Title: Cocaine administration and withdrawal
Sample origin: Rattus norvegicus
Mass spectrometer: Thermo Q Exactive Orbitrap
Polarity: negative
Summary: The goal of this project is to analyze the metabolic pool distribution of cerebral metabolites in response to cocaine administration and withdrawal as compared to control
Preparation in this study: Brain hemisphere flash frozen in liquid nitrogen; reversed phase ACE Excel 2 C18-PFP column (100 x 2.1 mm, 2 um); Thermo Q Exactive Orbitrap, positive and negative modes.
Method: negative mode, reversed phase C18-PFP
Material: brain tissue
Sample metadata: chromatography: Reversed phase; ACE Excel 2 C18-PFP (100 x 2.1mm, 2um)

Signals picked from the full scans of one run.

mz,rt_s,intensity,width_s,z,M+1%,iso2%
514.3,128,1.1e4,3,-,-,-
236.1,128,1.1e4,4,-,-,-
539.0,128,9.3e3,3,-,-,-
675.2,128,9.3e3,2,1,57,-
376.1,128,7.9e3,4,-,-,-
677.3,128,6.6e3,2,-,-,-
348.1,128,5.6e3,3,-,-,-
288.2,128,1.9e4,2,-,-,-
576.2,128,1.8e4,2,-,-,-
845.1,128,1.4e4,3,-,-,-
540.2,128,8.8e3,2,-,-,-
477.0,128,5.8e3,4,-,-,-
886.1,128,5.7e3,4,-,-,-
544.9,129,2.8e4,2,-,-,-
568.9,129,9.8e3,1,-,-,-
378.1,129,9.4e3,4,-,-,-
874.2,129,9.2e3,5,-,-,-
705.0,129,7.3e3,2,-,-,-
617.2,129,6.1e3,2,-,-,-
735.1,129,2.1e4,1,1,53,-
772.9,129,1.3e4,3,-,-,-
737.3,129,1.3e4,3,-,-,-
646.0,129,1.2e4,5,-,-,-
810.7,129,1.2e4,3,1,52,-
833.2,129,8.1e3,2,-,-,-
598.1,129,7.1e3,3,-,-,-
944.0,130,3.7e4,2,1,55,25
392.1,130,2.0e4,2,-,-,-
751.1,130,1.4e4,2,-,-,-
682.4,130,1.3e4,3,-,-,-
315.2,130,1.1e4,2,-,-,-
943.4,130,9.6e3,2,-,-,-
372.2,130,8.8e3,2,-,-,-
153.0,130,8.7e3,2,-,-,-
744.0,130,8.0e3,2,1,34,-
809.9,130,6.1e3,3,-,-,-
558.1,130,5.5e3,4,-,-,-
796.0,130,3.3e4,2,1,61,-
454.2,130,1.7e4,3,-,-,-
587.2,130,1.1e4,2,-,-,-
